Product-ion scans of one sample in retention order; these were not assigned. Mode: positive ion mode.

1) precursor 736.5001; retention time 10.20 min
736.4989/100; 117.0924/4; 505.3341/3; 425.2606/3; 447.2962/3; 233.1763/3; 454.2848/3; 483.3072/3; 433.2780/2; 622.4209/2; 621.4230/2; 402.2596/2; 468.3098/2; 512.3308/2; 489.3226/2; 175.1345/2; 389.2540/2; 409.7721/2; 157.1244/2; 679.4617/2; 371.2396/2; 363.2000/2

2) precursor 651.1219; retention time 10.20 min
419.2643/100; 447.2950/86; 424.2736/78; 453.7986/74; 389.2531/73; 351.2248/69; 361.2198/68; 395.2536/68; 477.3046/67; 175.1342/64; 117.0923/64; 482.3160/60; 505.3390/60; 409.2675/58; 366.2307/56; 482.8166/55; 593.3887/52; 453.2982/48; 409.7719/46; 438.2901/45; 563.3809/45; 147.1042/44

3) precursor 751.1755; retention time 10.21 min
751.1742/100; 447.2920/8; 621.4113/5; 175.1337/4; 349.1852/4; 476.3009/4; 409.2672/4; 563.3745/4; 389.2489/4; 592.3741/4; 737.4974/3; 505.3347/3; 117.0918/3; 679.4592/3; 707.1430/3; 418.2551/3; 680.4675/3; 99.0797/3; 371.2412/3; 738.5013/3; 360.2180/3; 489.3193/3

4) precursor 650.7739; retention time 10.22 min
453.2871/100; 447.2874/88; 438.2829/84; 419.2576/76; 482.3091/68; 361.2140/65; 477.2967/64; 389.2456/62; 511.3289/59; 409.2635/57; 157.1194/54; 175.1314/52; 117.0898/50; 563.3697/46; 331.2064/45; 505.3309/45; 467.3016/39; 409.7617/38; 380.2417/38; 593.3792/37; 366.2250/36; 453.7885/36

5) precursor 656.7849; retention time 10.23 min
447.2853/100; 651.4186/87; 563.3708/69; 505.3316/66; 389.2462/64; 593.3848/63; 419.2601/59; 621.4091/58; 477.2942/55; 157.1239/54; 331.2013/52; 117.0882/51; 535.3359/49; 361.2195/48; 496.8220/48; 482.3102/47; 409.2631/43; 371.2367/43; 540.3469/43; 453.2878/43; 424.7671/42; 87.0426/42

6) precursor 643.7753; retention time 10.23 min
117.0897/100; 157.1202/93; 389.2468/92; 108.0839/80; 563.3677/70; 175.1309/66; 375.2296/63; 447.2872/61; 233.1703/61; 186.1219/56; 115.0736/51; 621.4158/49; 331.2002/47; 505.3311/45; 547.3522/41; 491.3154/40; 438.2824/35; 380.2366/35; 215.1619/34; 433.2702/33; 431.2726/33; 313.1944/32

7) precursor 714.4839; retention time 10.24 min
432.2643/100; 389.2454/82; 175.1329/74; 658.4341/73; 461.2843/71; 658.1035/68; 490.3056/65; 435.2512/64; 319.1675/63; 377.2110/58; 409.2633/58; 447.2853/58; 374.2254/56; 117.0894/55; 449.2656/54; 133.0832/52; 151.0842/48; 453.2853/48; 431.2685/48; 446.2756/48; 438.2810/46; 395.2436/46

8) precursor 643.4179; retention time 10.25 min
643.4113/100; 117.0860/10; 389.2383/8; 447.2780/7; 563.3608/7; 505.3178/6; 108.0823/5; 115.0703/5; 491.3018/4; 460.2829/4; 380.2322/4; 175.1283/4; 621.3995/4; 99.0754/4; 371.2302/3; 186.1173/3; 433.2635/3; 549.3404/3; 402.2413/3; 460.7843/3; 409.2505/3; 429.2691/3

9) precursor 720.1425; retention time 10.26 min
447.2788/100; 505.3191/94; 117.0866/76; 389.2357/70; 175.1277/68; 432.2537/68; 490.2930/67; 679.4414/67; 621.3970/65; 563.3527/56; 716.4530/53; 519.3152/52; 233.1662/52; 403.2359/49; 717.1192/46; 151.0790/46; 438.2728/46; 380.2331/45; 186.1197/43; 409.2534/43; 99.0767/42; 461.2767/42

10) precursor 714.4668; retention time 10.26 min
117.0876/100; 461.2735/100; 389.2353/79; 490.2932/76; 548.8316/74; 403.2341/73; 447.2789/72; 658.4180/72; 133.0809/72; 377.2035/67; 409.2556/66; 319.1606/60; 432.7573/59; 563.3558/56; 115.0725/54; 438.7733/54; 519.3152/53; 175.1284/53; 432.2542/51; 505.3172/51; 186.1182/50; 548.3340/50

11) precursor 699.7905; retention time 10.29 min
439.2585/100; 410.2390/98; 117.0874/98; 526.3166/86; 417.2480/85; 449.2552/77; 447.2746/65; 497.3062/63; 389.2376/62; 233.1656/61; 505.3130/61; 352.2033/60; 446.2694/58; 468.2801/57; 643.7435/56; 467.7836/54; 405.2313/53; 273.1814/52; 409.2473/51; 388.2300/51; 186.1132/50; 496.3058/50

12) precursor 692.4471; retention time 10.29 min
692.4418/100; 117.0861/6; 175.1250/6; 108.0805/5; 505.3195/4; 447.2766/4; 115.0717/3; 621.3954/3; 87.0405/3; 637.3881/3; 405.2283/3; 679.4335/3; 233.1648/3; 463.2689/3; 347.1912/3; 157.1162/3; 607.3788/2; 563.3558/2; 448.2764/2; 395.2336/2; 564.3506/2; 330.1845/2

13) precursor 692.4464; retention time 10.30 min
692.4418/100; 117.0872/7; 115.0704/5; 389.2355/4; 175.1268/4; 505.3172/4; 447.2752/3; 108.0816/3; 563.3558/3; 157.1157/3; 233.1670/3; 475.2892/3; 621.3967/3; 504.3052/3; 405.2307/2; 375.2252/2; 446.2722/2; 503.2969/2; 417.2472/2; 463.2686/2; 99.0762/2; 186.1180/2

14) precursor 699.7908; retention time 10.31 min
389.2382/100; 439.2604/89; 117.0872/80; 391.2172/75; 497.3020/75; 468.2776/74; 410.2436/69; 438.2686/68; 351.2097/62; 449.2549/60; 352.2004/60; 333.1765/59; 177.1084/58; 410.7437/53; 621.3960/52; 313.1888/52; 233.1646/51; 468.7847/51; 197.1082/49; 381.2233/48; 563.3526/47; 643.7451/45

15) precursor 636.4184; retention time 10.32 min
447.2763/100; 409.2516/83; 389.2347/76; 433.2589/72; 117.0870/63; 431.2612/61; 380.2310/55; 491.3028/52; 402.2411/51; 505.3163/42; 375.2243/40; 313.1867/39; 402.7455/39; 607.3759/39; 518.3201/37; 351.2143/37; 373.2235/37; 371.2249/34; 344.2061/33; 460.2837/32; 438.2707/32; 549.3400/31

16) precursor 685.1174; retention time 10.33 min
447.2764/100; 389.2368/88; 405.2308/78; 117.0868/78; 475.2925/75; 446.2702/69; 417.2502/65; 504.3111/61; 533.3251/58; 388.2294/56; 438.2732/54; 395.2391/53; 331.1975/51; 431.2616/50; 409.2525/49; 347.1918/49; 496.3126/49; 679.4370/48; 175.1255/48; 157.1159/47; 466.2856/47; 505.3181/46

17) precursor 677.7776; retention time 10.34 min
677.7689/100; 117.0873/9; 108.0815/7; 389.2364/6; 157.1163/5; 505.3182/5; 175.1281/5; 447.2763/5; 233.1646/5; 424.2566/4; 419.2448/4; 405.2354/4; 621.3911/4; 563.3582/4; 366.2169/4; 186.1179/4; 115.0713/3; 651.4119/3; 313.1898/3; 482.3016/3; 675.6688/3; 652.4055/3

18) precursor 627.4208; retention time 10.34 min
447.2784/100; 117.0864/92; 389.2390/80; 621.3978/79; 409.2509/71; 438.2722/66; 313.1878/66; 175.1280/66; 505.3160/64; 563.3576/59; 564.3618/44; 448.2796/43; 525.3331/42; 331.1993/37; 622.4013/33; 467.2958/31; 351.2110/31; 390.2434/30; 624.0128/29; 496.3142/26; 380.2307/26; 371.2286/25

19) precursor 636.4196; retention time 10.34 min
380.2293/100; 373.2254/84; 431.2646/77; 375.2233/65; 467.2941/61; 489.3075/53; 505.3197/51; 491.3020/50; 402.2432/49; 389.2391/48; 117.0863/47; 431.7651/47; 409.2511/46; 447.2795/44; 429.2709/44; 460.7921/43; 438.2695/42; 518.3218/42; 344.2061/39; 157.0968/38; 402.7451/38; 621.3998/37

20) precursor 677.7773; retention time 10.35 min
677.7740/100; 563.3571/5; 447.2796/5; 117.0873/5; 108.0815/4; 389.2395/4; 424.2596/4; 175.1274/3; 419.2450/3; 157.1187/3; 477.2875/3; 505.3230/3; 438.2768/3; 453.2813/3; 395.2376/3; 482.3027/3; 313.1910/3; 115.0715/3; 593.3647/3; 99.0774/2; 433.2617/2; 371.2292/2

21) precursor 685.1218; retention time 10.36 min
405.2351/100; 446.2710/97; 533.3335/86; 475.2899/82; 417.2532/80; 388.2326/74; 117.0879/73; 447.2822/73; 438.2724/66; 389.2409/65; 504.3116/64; 175.1263/61; 359.2132/59; 467.2931/55; 409.2570/54; 380.2357/50; 505.3207/49; 331.1989/48; 330.1908/46; 313.1906/45; 453.2823/44; 563.3621/42

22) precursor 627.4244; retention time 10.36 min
389.2379/100; 447.2803/89; 621.4032/81; 563.3586/67; 505.3192/57; 409.2559/54; 117.0873/48; 331.1999/45; 438.2760/43; 390.2429/37; 380.2345/34; 438.7767/34; 622.4041/32; 351.2159/31; 496.3161/31; 313.1885/31; 624.0160/29; 467.2993/29; 351.7145/28; 409.7563/28; 233.1665/27; 371.2296/27

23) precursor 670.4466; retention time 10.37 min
419.2499/100; 117.0870/66; 389.2384/59; 361.2119/58; 467.2955/56; 424.2615/55; 438.2768/50; 511.3207/50; 477.2830/48; 380.2372/48; 482.2985/42; 482.7990/41; 447.2812/41; 453.2784/40; 233.1689/39; 409.2540/38; 157.1185/38; 593.3648/36; 535.3340/35; 175.1283/34; 540.3394/34; 197.1120/34

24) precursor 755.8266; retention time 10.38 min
755.8263/100; 409.2523/4; 374.2170/4; 490.3091/4; 117.0895/3; 707.4612/3; 468.2953/3; 186.1180/3; 680.4449/3; 453.2776/3; 482.2938/3; 483.2970/3; 175.1310/3; 389.2383/3; 344.2125/3; 447.2784/3; 438.2780/3; 679.4505/3; 548.8483/2; 725.4793/2; 177.1115/2; 429.2787/2

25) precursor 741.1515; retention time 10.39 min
741.1506/100; 117.0876/4; 388.2297/4; 99.0770/3; 157.1184/3; 133.0839/3; 438.2795/3; 679.4471/3; 446.7817/3; 692.1174/3; 610.3754/3; 737.4897/2; 692.4567/2; 493.2871/2; 175.1337/2; 186.1246/2; 593.3823/2; 233.1686/2; 388.7331/2; 374.2238/2; 391.2189/2; 389.2409/2

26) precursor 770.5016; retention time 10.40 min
770.5002/100; 447.2733/9; 166.0882/8; 467.3020/7; 438.2734/6; 186.1200/6; 726.4807/5; 534.3251/5; 621.3993/5; 117.0876/5; 380.2366/5; 563.3613/4; 418.2468/4; 505.7999/4; 371.2336/4; 483.2880/4; 505.3128/4; 563.8364/4; 389.2440/4; 144.0764/4; 342.2144/4; 244.1614/4

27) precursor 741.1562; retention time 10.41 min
741.1542/100; 117.0890/4; 447.2876/3; 739.4784/2; 737.4852/2; 695.4486/2; 679.4562/2; 373.2293/2; 410.2522/2; 533.3428/2; 391.2258/2; 563.3712/2; 115.0712/2; 175.1294/2; 233.1694/2; 491.3104/2; 505.3289/2; 345.1991/2; 467.3003/2; 433.2699/2; 448.2858/2; 490.3076/2

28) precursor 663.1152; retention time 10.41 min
663.1063/100; 447.2866/10; 117.0908/7; 563.3673/7; 175.1307/6; 651.4153/5; 389.2452/5; 115.0723/5; 460.2975/5; 433.2723/5; 438.2804/4; 607.3877/4; 373.2349/4; 233.1725/4; 108.0835/4; 157.1221/4; 375.2286/4; 313.1941/4; 137.1029/4; 621.4086/4; 402.2494/4; 99.0785/4

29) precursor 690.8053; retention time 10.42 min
504.3230/100; 389.2425/97; 621.4062/90; 687.4427/80; 405.2411/71; 447.2896/68; 313.1931/68; 475.8004/63; 351.2205/61; 445.2691/56; 687.1128/55; 409.2570/55; 133.0838/54; 637.4099/53; 446.2794/51; 371.2316/49; 533.3304/48; 117.0874/48; 680.4597/48; 388.2330/47; 521.3206/47; 495.3169/47

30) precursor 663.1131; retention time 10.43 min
663.1094/100; 108.0840/5; 447.2858/4; 607.3921/4; 117.0895/4; 505.3273/4; 373.2331/3; 563.3721/3; 460.2968/3; 433.2700/3; 549.3528/3; 496.8279/3; 491.3138/2; 621.4110/2; 313.1935/2; 118.0941/2; 331.2061/2; 215.1439/2; 175.1320/2; 489.3159/2; 389.2464/2; 233.1711/2

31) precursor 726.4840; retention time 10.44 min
726.4832/100; 424.2679/4; 447.2872/3; 453.2844/3; 389.2486/3; 468.2913/3; 391.2267/3; 388.2490/3; 504.3226/2; 115.0727/2; 409.2587/2; 677.7897/2; 117.0898/2; 678.1150/2; 607.3925/2; 475.2932/2; 709.4572/2; 533.3420/2; 463.2679/2; 175.1307/2; 503.3126/2; 410.2476/2

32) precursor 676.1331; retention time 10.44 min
424.2661/100; 505.3263/99; 447.2862/92; 453.2879/85; 395.2520/79; 331.2011/75; 482.3073/72; 621.4118/72; 99.0788/68; 402.2615/68; 389.2446/65; 665.4367/64; 117.0911/63; 371.2323/61; 375.2287/61; 563.3688/60; 186.1228/60; 419.2568/59; 361.2159/57; 651.4222/52; 467.3028/52; 491.3111/51

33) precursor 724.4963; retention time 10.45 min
410.2533/100; 677.4517/93; 117.0888/79; 431.2718/73; 395.2475/64; 391.2246/63; 677.7846/63; 565.3451/61; 447.2842/60; 424.2634/59; 526.3350/59; 679.4521/58; 453.2883/58; 417.2570/57; 623.3912/57; 233.1740/56; 721.4714/56; 505.3285/55; 468.2971/55; 511.3283/54; 563.3712/54; 172.1049/53

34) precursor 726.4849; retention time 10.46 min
726.4852/100; 115.0745/2; 117.0906/2; 438.2856/2; 497.3153/2; 175.1346/2; 505.3289/2; 417.2597/2; 563.3719/2; 439.2762/2; 431.2770/2; 447.2890/2; 389.2474/2; 468.2942/2; 621.4145/2; 477.2982/2; 391.2276/2; 233.1729/2; 410.2528/2; 678.4573/1; 526.3342/1; 409.7660/1

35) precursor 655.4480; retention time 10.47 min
460.2936/100; 117.0894/88; 402.2522/82; 389.2477/78; 438.2856/77; 431.2709/75; 447.2869/72; 518.8388/63; 505.3303/62; 467.3055/54; 375.2324/54; 467.8032/52; 351.2285/52; 409.2660/51; 433.2740/48; 431.7814/46; 496.3251/44; 380.2458/43; 402.7582/42; 547.3598/42; 621.4111/42; 525.3519/41

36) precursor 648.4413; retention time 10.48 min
648.4361/100; 389.2469/9; 447.2932/6; 467.3057/6; 371.2394/5; 563.3700/5; 621.4164/4; 157.1205/4; 233.1730/4; 117.0898/4; 505.3326/4; 87.0426/4; 108.0852/3; 438.2828/3; 351.2228/3; 331.2047/3; 175.1329/3; 491.3180/3; 186.1225/3; 390.2533/2; 496.3214/2; 506.3362/2

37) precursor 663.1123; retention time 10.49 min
663.1129/100; 447.2893/3; 389.2479/2; 433.2756/2; 491.3192/2; 409.2671/2; 460.2977/2; 375.2334/2; 117.0899/2; 438.2829/2; 175.1311/2; 607.3997/2; 563.3729/2; 431.2735/2; 549.3523/1; 373.2331/1; 621.4145/1; 380.2388/1; 431.7760/1; 467.8010/1; 505.3298/1; 467.3049/1

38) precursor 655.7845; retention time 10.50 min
402.2573/100; 433.2782/100; 438.2841/99; 431.2775/90; 389.2485/84; 447.2883/78; 117.0888/77; 373.2365/75; 380.2427/74; 467.3094/69; 409.2644/68; 505.3307/63; 460.2989/62; 375.2345/61; 496.3263/55; 115.0748/52; 438.7849/50; 489.3135/50; 518.3370/48; 563.3779/47; 175.1337/47; 429.2770/43

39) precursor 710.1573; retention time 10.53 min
389.2472/100; 417.2595/97; 563.3729/91; 405.2469/91; 475.3013/89; 695.4485/86; 347.1992/84; 662.7795/83; 504.3209/82; 117.0903/82; 438.2851/80; 505.3290/79; 533.8406/76; 447.2888/75; 388.2383/69; 467.3047/66; 380.2473/64; 446.2830/63; 621.4121/63; 361.2172/59; 431.2783/59; 424.2669/59

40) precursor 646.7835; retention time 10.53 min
505.3289/100; 447.2910/98; 389.2488/80; 409.2627/77; 563.3711/75; 380.2421/75; 621.4131/69; 438.2869/65; 467.3065/59; 117.0902/57; 351.2226/55; 467.8063/50; 564.3759/38; 496.3300/38; 186.1217/37; 175.1319/37; 313.1962/36; 371.2363/35; 438.7846/35; 554.3673/33; 525.3483/33; 429.2789/33

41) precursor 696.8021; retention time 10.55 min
696.8009/100; 117.0897/8; 648.4342/4; 467.3062/4; 593.3768/3; 505.3304/3; 482.3115/3; 371.2345/3; 621.4167/3; 424.2656/3; 453.2910/3; 175.1318/3; 233.1738/3; 389.2484/3; 380.2443/3; 648.7719/3; 303.1795/3; 447.2895/3; 431.2739/3; 409.2640/2; 313.1970/2; 419.2586/2

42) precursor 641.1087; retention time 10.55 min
389.2489/100; 117.0904/93; 447.2906/88; 438.2834/73; 409.2631/72; 505.3325/57; 467.3045/53; 380.2428/52; 621.4147/51; 409.7664/45; 438.7867/45; 496.3246/42; 525.3447/42; 429.2754/38; 525.8467/38; 351.2234/38; 467.8069/34; 175.1318/29; 115.0735/29; 563.3654/29; 506.3324/27; 331.2069/26

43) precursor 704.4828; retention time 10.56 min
648.0982/100; 447.2906/88; 409.2640/81; 446.2816/74; 417.7635/70; 389.2484/69; 649.1041/65; 359.2142/62; 438.2827/59; 417.2623/56; 504.3216/55; 533.8523/54; 388.2386/53; 463.2841/50; 475.3017/47; 380.2414/47; 562.3607/46; 648.4316/46; 405.2441/45; 621.4112/43; 191.1239/43; 322.1985/43

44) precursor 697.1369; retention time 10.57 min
697.1360/100; 505.3321/3; 438.2869/2; 409.2631/2; 117.0884/2; 511.3324/2; 419.2598/2; 361.2155/2; 389.2478/2; 563.3788/2; 395.2469/2; 496.3246/2; 380.2451/2; 424.7714/2; 593.3797/2; 447.2915/2; 467.3028/2; 424.2646/2; 679.4549/2; 621.4144/2; 477.3019/2; 540.3505/2

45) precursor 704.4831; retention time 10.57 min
648.4402/100; 389.2487/75; 648.1047/73; 648.7702/71; 447.2868/70; 475.3016/67; 388.2379/66; 446.2814/64; 405.2426/58; 409.2652/52; 417.2632/51; 505.3285/48; 438.2800/45; 117.0897/44; 467.3077/43; 233.1735/40; 347.1994/40; 359.2236/39; 619.4023/39; 313.1966/38; 649.4355/38; 579.3630/38

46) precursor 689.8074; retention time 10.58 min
482.3128/100; 419.2596/82; 380.7435/79; 389.2478/78; 409.2646/74; 424.2718/69; 380.2431/66; 648.1033/65; 117.0901/62; 467.3053/61; 569.3685/61; 511.3326/60; 233.1734/59; 361.2183/55; 402.2567/54; 477.3029/53; 395.2479/52; 438.7895/52; 351.2228/50; 651.4203/49; 424.7696/49; 175.1298/48

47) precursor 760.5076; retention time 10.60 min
760.5067/100; 712.1375/6; 711.8196/5; 446.2846/4; 711.4698/4; 99.0790/4; 133.0898/3; 712.8162/3; 374.2299/3; 497.3217/3; 511.3327/3; 463.2860/3; 447.2910/3; 373.2407/3; 712.4830/3; 468.2924/3; 419.2668/3; 758.9482/2; 157.1080/2; 461.7961/2; 405.2415/2; 496.3215/2

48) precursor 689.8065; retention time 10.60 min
438.2845/100; 453.2905/95; 117.0888/84; 482.3080/84; 366.2259/81; 395.2473/79; 389.2498/76; 540.3485/70; 447.2892/69; 361.2147/67; 648.0988/64; 424.2711/64; 453.7887/64; 505.3308/61; 419.2614/61; 313.1954/55; 402.2531/54; 467.3073/54; 460.3014/49; 380.2422/47; 438.7904/46; 439.2704/43

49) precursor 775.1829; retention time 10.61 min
775.1832/100; 621.4138/5; 483.7999/4; 679.4507/4; 697.1322/4; 648.1106/4; 409.2678/4; 541.8428/4; 233.1729/3; 395.2533/3; 117.0863/3; 351.2289/3; 512.8237/3; 769.4900/3; 115.0754/3; 461.2833/3; 711.8126/3; 726.5143/3; 381.2390/3; 389.2513/3; 711.4586/3; 454.2725/3

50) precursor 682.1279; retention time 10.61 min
682.1249/100; 115.0742/4; 402.2535/4; 186.1218/4; 447.2871/4; 389.2459/4; 489.3180/3; 438.2819/3; 679.4540/3; 157.1214/3; 665.4387/3; 233.1733/3; 505.3322/3; 547.3623/3; 137.1062/3; 431.7813/3; 467.3091/3; 438.7900/2; 563.3698/2; 433.2737/2; 448.2878/2; 108.0842/2

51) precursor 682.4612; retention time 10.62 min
682.4603/100; 117.0903/4; 409.2627/4; 375.2354/3; 447.2903/3; 505.3310/3; 402.2528/3; 563.3683/3; 115.0723/3; 433.2778/2; 665.4388/2; 491.3130/2; 549.3635/2; 175.1315/2; 186.1228/2; 373.2338/2; 621.4105/2; 438.2848/2; 233.1742/2; 666.4348/2; 460.2989/2; 389.2463/2

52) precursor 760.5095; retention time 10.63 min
760.5089/100; 374.2292/4; 403.2528/4; 99.0787/4; 447.2929/3; 519.3325/3; 725.4592/3; 577.3655/3; 186.1236/3; 409.2661/3; 496.8257/2; 467.8107/2; 438.2758/2; 525.3438/2; 548.3409/2; 526.3336/2; 511.8378/2; 697.1416/2; 497.8208/2; 177.1095/2; 504.3263/2; 682.4568/2

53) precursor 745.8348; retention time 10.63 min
745.8344/100; 696.7958/8; 697.1367/6; 417.2630/5; 117.0919/4; 115.0738/4; 389.2531/4; 697.4709/4; 737.5208/4; 496.3416/4; 651.4174/3; 438.2784/3; 439.2649/3; 375.2352/3; 99.0796/3; 391.2259/3; 505.3251/3; 388.2317/3; 402.7579/3; 446.2875/3; 233.1730/3; 489.3153/2

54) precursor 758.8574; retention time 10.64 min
461.7907/100; 711.8179/75; 403.2490/72; 157.1227/72; 447.2859/70; 755.1630/68; 755.8389/63; 467.3110/62; 519.3247/60; 755.5007/57; 117.0904/56; 737.5003/54; 409.2653/54; 432.2613/54; 438.2811/53; 233.1740/51; 505.3286/50; 621.4179/50; 380.2469/50; 490.3095/48; 175.1297/48; 389.2467/48

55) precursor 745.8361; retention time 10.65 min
745.8375/100; 697.1306/3; 497.3113/3; 696.8109/3; 439.7770/3; 518.3455/2; 117.0902/2; 697.4710/2; 468.2973/2; 440.2816/2; 375.2356/2; 410.2560/2; 429.2775/2; 621.4103/2; 438.2960/2; 475.3054/2; 495.8260/2; 108.0853/2; 405.2417/2; 197.1181/2; 438.7906/2; 252.1571/2

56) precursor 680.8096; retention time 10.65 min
607.3983/100; 433.2754/98; 460.2971/97; 389.2525/88; 431.7827/85; 489.8212/82; 117.0897/81; 489.3215/80; 665.4456/79; 175.1321/77; 621.4161/75; 438.2823/73; 431.2760/72; 491.3156/70; 460.8000/69; 563.3730/67; 409.2680/66; 447.2899/64; 438.7864/63; 402.2567/63; 505.3344/62; 375.2355/61

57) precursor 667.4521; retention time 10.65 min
667.4524/100; 467.3089/5; 621.4146/5; 496.3253/5; 108.0851/5; 233.1720/4; 447.2936/4; 648.1052/4; 563.3749/4; 389.2560/4; 117.0911/4; 505.3328/4; 186.1226/4; 445.2726/4; 137.1051/4; 157.1219/4; 438.7845/4; 331.2023/4; 99.0783/3; 175.1319/3; 438.2895/3; 545.3667/3

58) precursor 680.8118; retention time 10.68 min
402.2593/100; 491.3205/98; 489.3193/90; 431.2834/88; 433.2769/87; 505.3333/85; 460.3017/74; 447.2916/68; 438.2896/65; 563.3760/63; 467.3074/62; 117.0918/61; 389.2512/58; 313.1976/58; 375.2336/56; 607.4038/55; 409.2689/52; 390.2559/48; 373.2386/48; 489.8215/48; 549.3578/47; 317.1923/47

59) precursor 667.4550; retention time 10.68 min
667.4544/100; 563.3754/5; 505.3336/5; 389.2515/5; 447.2928/5; 496.8310/4; 409.2668/4; 467.3062/4; 186.1256/4; 438.2889/4; 621.4178/3; 409.7678/3; 175.1289/3; 380.7528/2; 117.0925/2; 351.2246/2; 438.7873/2; 583.3912/2; 466.2999/2; 496.3272/2; 437.7717/2; 115.0759/2

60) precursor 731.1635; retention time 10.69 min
731.1628/100; 682.8005/6; 682.4615/6; 683.1301/4; 682.1293/4; 417.2633/4; 447.2928/3; 313.1964/3; 117.0894/3; 388.2415/3; 563.3807/2; 475.3033/2; 438.2867/2; 233.1754/2; 533.3438/2; 723.4913/2; 446.2857/2; 347.2029/2; 453.3012/2; 496.3299/2; 431.2755/2; 460.3023/2

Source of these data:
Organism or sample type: Mus musculus
MS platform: maXis
Run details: material: feces; time: day of treatment: d7; treatment: GOS in drinking water; method: C18 reverse phase, positive ESI LC-MS/MS; treatment stage: Treatment
